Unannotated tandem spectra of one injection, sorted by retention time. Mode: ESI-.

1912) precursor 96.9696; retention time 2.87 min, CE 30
78.959(100), 96.970(58)

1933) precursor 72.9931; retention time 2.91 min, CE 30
72.993(8), 73.030(100)

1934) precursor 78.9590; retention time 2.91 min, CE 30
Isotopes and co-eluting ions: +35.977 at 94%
78.919(37), 78.959(41), 79.018(100)

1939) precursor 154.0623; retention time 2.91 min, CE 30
52.266(38), 96.512(37), 98.570(36), 112.052(92), 120.449(34), 132.714(31), 151.628(38), 154.063(100)

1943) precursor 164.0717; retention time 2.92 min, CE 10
147.045(23), 164.072(100)

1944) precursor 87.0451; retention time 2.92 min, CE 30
59.507(86), 87.045(100)

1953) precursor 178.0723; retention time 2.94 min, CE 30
59.014(100), 111.091(26), 178.071(36)

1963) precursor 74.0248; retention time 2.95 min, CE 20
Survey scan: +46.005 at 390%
50.578(4), 60.894(4), 74.025(100)

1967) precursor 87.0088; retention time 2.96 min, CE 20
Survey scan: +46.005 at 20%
61.423(8), 66.851(8), 82.445(7), 82.483(7), 87.009(100)

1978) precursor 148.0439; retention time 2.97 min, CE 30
59.937(100)

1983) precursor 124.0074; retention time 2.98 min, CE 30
79.957(41), 124.007(100)

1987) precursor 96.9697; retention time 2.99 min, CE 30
57.974(19), 59.002(19), 65.053(20), 72.076(18), 78.959(100), 96.970(54)

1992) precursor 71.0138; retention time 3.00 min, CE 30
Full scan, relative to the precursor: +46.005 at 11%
67.740(7), 71.014(100)

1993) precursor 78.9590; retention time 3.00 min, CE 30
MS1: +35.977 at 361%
71.522(18), 78.959(100)

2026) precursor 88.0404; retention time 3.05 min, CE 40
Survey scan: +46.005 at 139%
88.040(100)

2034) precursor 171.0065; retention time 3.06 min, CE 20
66.010(18), 89.024(100), 96.960(88), 129.005(54), 145.027(11), 168.999(15)

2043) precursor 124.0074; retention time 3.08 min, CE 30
79.957(38), 124.007(100)

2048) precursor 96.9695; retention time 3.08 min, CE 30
78.959(100), 96.970(65)

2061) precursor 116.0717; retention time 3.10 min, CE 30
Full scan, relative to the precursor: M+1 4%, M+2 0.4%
99.926(1), 116.072(100)

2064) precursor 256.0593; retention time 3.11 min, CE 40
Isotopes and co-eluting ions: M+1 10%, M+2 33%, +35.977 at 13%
59.014(6), 119.035(4), 201.072(35), 202.079(100), 203.087(88), 256.059(5)

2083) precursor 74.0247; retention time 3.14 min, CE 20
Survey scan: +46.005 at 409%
57.308(4), 74.025(100)

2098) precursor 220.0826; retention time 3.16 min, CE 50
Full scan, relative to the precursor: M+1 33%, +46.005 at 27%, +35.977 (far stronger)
59.014(7), 61.989(13), 95.092(3), 201.071(38), 202.079(100), 203.052(4), 203.087(88)

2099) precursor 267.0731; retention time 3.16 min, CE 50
85.866(4), 98.956(9), 135.031(8), 201.071(37), 202.079(100), 203.087(81)

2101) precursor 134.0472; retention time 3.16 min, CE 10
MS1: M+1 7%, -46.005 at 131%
66.010(2), 134.047(100)

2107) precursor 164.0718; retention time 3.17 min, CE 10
147.046(33), 164.072(100)

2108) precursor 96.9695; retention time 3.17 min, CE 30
71.000(19), 78.959(100), 90.954(19), 96.970(36)

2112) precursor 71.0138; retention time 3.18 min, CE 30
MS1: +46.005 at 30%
68.153(7), 71.014(100)

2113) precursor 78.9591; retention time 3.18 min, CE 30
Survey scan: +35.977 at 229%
78.919(100), 78.959(60), 79.018(90)

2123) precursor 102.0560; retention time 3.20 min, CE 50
69.831(52), 102.056(100)

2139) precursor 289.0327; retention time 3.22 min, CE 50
59.014(19), 66.048(3), 80.917(5), 99.926(5), 143.035(3), 201.026(3), 201.072(37), 202.079(96), 203.087(100)

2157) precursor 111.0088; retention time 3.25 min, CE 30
55.019(51), 61.064(13), 68.026(15), 83.014(100), 111.009(77)

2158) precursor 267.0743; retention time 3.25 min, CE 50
59.014(5), 82.951(5), 93.903(9), 98.956(15), 109.898(5), 114.057(9), 125.893(12), 162.961(16), 179.780(5), 201.072(35), 202.079(100), 203.087(84), 206.951(40), 224.961(21)

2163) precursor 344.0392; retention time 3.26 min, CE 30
59.014(7), 172.011(4), 201.026(16), 201.071(46), 202.028(15), 202.079(100), 203.087(87), 262.058(5), 280.069(9)

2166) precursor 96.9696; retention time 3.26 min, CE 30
78.959(100), 96.970(73)

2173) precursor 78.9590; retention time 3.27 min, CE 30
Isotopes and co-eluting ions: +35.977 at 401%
51.955(15), 60.579(14), 66.036(16), 78.959(100)

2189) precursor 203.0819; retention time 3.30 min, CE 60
59.014(100), 201.071(10)

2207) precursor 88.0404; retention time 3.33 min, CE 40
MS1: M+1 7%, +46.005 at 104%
88.040(100)

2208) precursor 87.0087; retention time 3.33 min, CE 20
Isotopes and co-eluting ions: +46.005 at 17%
82.956(16), 87.009(100)

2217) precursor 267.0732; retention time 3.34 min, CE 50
96.961(5), 135.032(5), 151.026(6), 168.819(4), 201.071(31), 202.079(100), 203.087(99)

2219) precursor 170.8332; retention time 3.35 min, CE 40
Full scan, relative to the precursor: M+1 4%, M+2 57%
66.010(1), 89.024(2), 96.960(1), 129.004(1), 145.027(1), 170.833(100)

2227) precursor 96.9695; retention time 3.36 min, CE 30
78.959(100), 96.970(78)

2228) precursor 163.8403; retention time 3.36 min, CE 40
163.840(100)

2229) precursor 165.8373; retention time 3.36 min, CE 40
165.801(1), 165.837(100)

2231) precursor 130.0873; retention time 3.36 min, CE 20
69.087(1), 130.087(100)

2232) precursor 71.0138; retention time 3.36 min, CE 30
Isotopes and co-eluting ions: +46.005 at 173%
59.801(9), 71.014(100)

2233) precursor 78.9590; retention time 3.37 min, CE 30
78.919(13), 78.959(35), 79.018(100)

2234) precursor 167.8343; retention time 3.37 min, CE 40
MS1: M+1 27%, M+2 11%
167.796(1), 167.834(100), 167.890(1)

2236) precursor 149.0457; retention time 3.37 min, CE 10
64.944(14), 85.014(15), 89.024(14), 149.047(100)

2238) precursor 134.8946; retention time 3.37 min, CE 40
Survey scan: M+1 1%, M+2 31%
66.010(1), 99.926(5), 134.895(100)

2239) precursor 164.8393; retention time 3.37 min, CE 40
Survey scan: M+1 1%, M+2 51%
129.870(1), 164.839(100)

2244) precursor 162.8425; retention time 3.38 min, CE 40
127.874(1), 162.842(100)

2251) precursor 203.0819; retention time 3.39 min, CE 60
59.014(100), 60.017(3), 61.018(4), 122.058(2), 165.838(7), 167.834(3), 201.072(19)

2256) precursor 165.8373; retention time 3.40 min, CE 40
51.081(91), 75.997(86), 77.942(100), 148.973(99)

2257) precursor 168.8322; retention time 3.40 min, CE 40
126.903(1), 152.874(1), 168.833(100)

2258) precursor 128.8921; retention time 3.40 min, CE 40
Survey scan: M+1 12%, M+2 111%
57.035(1), 67.019(1), 128.892(100)

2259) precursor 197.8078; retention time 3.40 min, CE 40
160.842(38), 162.839(100), 197.808(67)

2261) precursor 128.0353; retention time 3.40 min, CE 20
57.034(1), 128.035(100)

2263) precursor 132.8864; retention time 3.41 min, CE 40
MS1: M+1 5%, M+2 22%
71.014(1), 97.931(2), 115.004(1), 132.887(100)

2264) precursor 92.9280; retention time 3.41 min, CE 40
64.007(1), 65.015(11), 66.010(7), 71.104(1), 92.928(100)

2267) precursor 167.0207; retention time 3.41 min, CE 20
166.799(1), 166.836(100), 166.893(1), 166.983(1)

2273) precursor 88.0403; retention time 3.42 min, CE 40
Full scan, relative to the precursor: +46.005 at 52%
64.330(3), 88.040(100)

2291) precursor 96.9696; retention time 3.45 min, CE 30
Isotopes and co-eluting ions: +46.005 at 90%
78.959(100), 96.970(65)

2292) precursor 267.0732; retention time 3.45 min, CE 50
92.928(7), 108.020(5), 135.031(28), 201.072(28), 202.079(100), 203.087(65), 267.074(10)

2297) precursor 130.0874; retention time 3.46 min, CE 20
129.871(3), 129.893(100), 129.932(1), 130.041(3), 130.053(1), 130.087(32)

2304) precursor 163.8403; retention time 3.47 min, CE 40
125.913(1), 163.840(100)

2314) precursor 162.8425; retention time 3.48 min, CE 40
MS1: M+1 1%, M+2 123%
127.874(1), 148.190(1), 162.842(100)

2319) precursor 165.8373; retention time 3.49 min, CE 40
68.726(58), 71.827(54), 109.666(62), 121.620(78), 131.866(100), 148.973(80)

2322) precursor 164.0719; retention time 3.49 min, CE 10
163.804(1), 163.840(100), 163.897(1)

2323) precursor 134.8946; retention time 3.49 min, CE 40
66.010(1), 92.026(1), 93.021(1), 99.926(5), 108.032(1), 134.895(100)

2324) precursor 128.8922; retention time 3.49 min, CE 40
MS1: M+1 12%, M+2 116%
57.035(1), 67.019(1), 128.892(100)

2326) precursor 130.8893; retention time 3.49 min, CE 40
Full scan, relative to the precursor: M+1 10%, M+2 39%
130.856(1), 130.863(1), 130.889(100), 130.915(1), 130.930(1)

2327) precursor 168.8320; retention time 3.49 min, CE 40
126.903(1), 168.833(100)

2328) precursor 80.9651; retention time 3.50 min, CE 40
80.965(100)

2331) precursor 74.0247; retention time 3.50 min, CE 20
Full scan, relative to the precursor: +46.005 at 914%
62.560(1), 74.025(100)

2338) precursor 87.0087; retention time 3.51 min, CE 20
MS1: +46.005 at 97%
59.014(8), 87.009(100)

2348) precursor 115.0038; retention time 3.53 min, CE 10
59.014(72), 71.014(100), 87.009(43), 99.926(41), 115.004(74)

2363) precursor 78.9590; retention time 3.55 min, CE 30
78.959(39), 79.018(100)

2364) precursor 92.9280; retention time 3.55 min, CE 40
65.015(19), 66.010(10), 92.928(100)

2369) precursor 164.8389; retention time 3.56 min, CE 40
76.928(1), 164.839(100)

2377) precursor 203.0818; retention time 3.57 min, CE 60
59.014(100), 60.017(2), 61.018(3), 159.034(3), 165.838(2), 201.072(15)

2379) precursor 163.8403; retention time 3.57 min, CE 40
163.805(1), 163.840(100)

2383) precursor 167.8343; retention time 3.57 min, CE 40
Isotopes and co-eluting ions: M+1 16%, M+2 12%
167.834(100)

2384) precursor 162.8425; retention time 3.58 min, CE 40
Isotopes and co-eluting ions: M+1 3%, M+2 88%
50.971(1), 66.010(1), 81.024(1), 89.077(1), 101.025(1), 118.046(1), 120.031(1), 134.987(1), 135.043(1), 162.842(100)

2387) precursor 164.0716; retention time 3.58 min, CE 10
163.804(1), 163.840(100), 163.897(1)

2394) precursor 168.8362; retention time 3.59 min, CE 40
51.066(1), 113.907(1), 168.836(100)

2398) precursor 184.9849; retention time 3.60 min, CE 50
73.482(100)

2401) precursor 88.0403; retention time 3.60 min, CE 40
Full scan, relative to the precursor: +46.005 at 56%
73.467(2), 78.348(2), 88.040(100)

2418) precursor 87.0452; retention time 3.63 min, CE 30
55.067(14), 87.045(100)

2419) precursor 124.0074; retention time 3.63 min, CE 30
79.957(33), 124.007(100)

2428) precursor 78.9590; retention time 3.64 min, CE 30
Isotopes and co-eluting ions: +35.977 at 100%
50.892(11), 78.959(100)

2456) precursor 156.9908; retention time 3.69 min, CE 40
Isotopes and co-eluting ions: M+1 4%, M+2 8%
59.014(100)

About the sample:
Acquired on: Thermo Orbitrap Exploris 120
Run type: pooled QC
Sample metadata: material: Colon; chromatography: HILIC; Premier ZHILIC column (2.1 × 100 mm, 1.7 μm)
Title: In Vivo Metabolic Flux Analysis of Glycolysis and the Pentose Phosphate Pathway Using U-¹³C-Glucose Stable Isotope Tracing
